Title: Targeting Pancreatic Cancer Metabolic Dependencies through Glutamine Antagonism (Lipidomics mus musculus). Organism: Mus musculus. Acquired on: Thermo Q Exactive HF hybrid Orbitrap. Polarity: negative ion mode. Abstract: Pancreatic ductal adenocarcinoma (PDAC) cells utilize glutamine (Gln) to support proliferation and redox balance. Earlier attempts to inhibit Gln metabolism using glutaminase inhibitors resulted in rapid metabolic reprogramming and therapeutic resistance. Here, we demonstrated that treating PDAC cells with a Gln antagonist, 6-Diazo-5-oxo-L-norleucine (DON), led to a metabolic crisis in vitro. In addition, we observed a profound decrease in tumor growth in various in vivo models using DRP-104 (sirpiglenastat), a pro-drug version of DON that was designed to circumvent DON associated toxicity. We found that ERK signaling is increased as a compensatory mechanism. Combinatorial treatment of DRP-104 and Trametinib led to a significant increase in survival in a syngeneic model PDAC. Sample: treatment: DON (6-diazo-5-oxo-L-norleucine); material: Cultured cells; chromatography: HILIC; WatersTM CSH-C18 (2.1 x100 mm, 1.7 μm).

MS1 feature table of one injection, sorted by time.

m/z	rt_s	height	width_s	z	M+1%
685.436	891	1.2e4	62	-	-
392.177	891	1.2e4	41	-	-
606.449	891	1.1e4	8	-	-
523.001	891	1.0e4	30	-	-
507.146	891	9.9e3	29	-	-
762.458	891	9.4e3	29	-	-
634.346	891	9.4e3	12	-	-
351.181	891	9.4e3	54	-	-
488.317	891	8.2e3	10	-	-
670.574	891	8.2e3	25	-	-
505.173	891	6.8e3	11	-	-
817.617	893	5.2e4	12	-	-
820.664	893	5.1e4	4	-	-
790.597	893	4.9e4	6	-	-
695.547	893	1.0e4	32	-	-
651.913	893	9.5e3	28	-	-
423.226	893	8.0e3	32	-	-
509.174	893	5.8e3	21	-	-
663.521	894	2.8e4	7	1	46
622.542	894	2.7e4	5	1	44
625.517	894	2.5e4	4	-	-
906.660	894	1.7e4	5	1	44
866.590	894	1.4e4	7	-	-
653.492	894	1.4e4	11	-	-
680.511	894	1.2e4	9	-	-
1189.766	894	1.1e4	11	-	-
608.526	894	1.0e4	9	-	-
395.194	894	8.6e3	32	-	-
469.029	894	6.9e3	29	-	-
430.969	894	5.8e3	17	-	-
650.573	896	3.6e4	8	1	45
939.679	896	3.5e4	5	-	-
866.674	896	3.4e4	9	1	55
626.529	896	3.1e4	8	-	-
842.629	896	2.7e4	6	-	-
662.574	896	2.6e4	5	-	-
701.536	896	2.4e4	8	-	-
599.519	896	2.0e4	6	-	-
869.648	896	2.0e4	9	1	43
1021.683	896	8.8e3	8	-	-
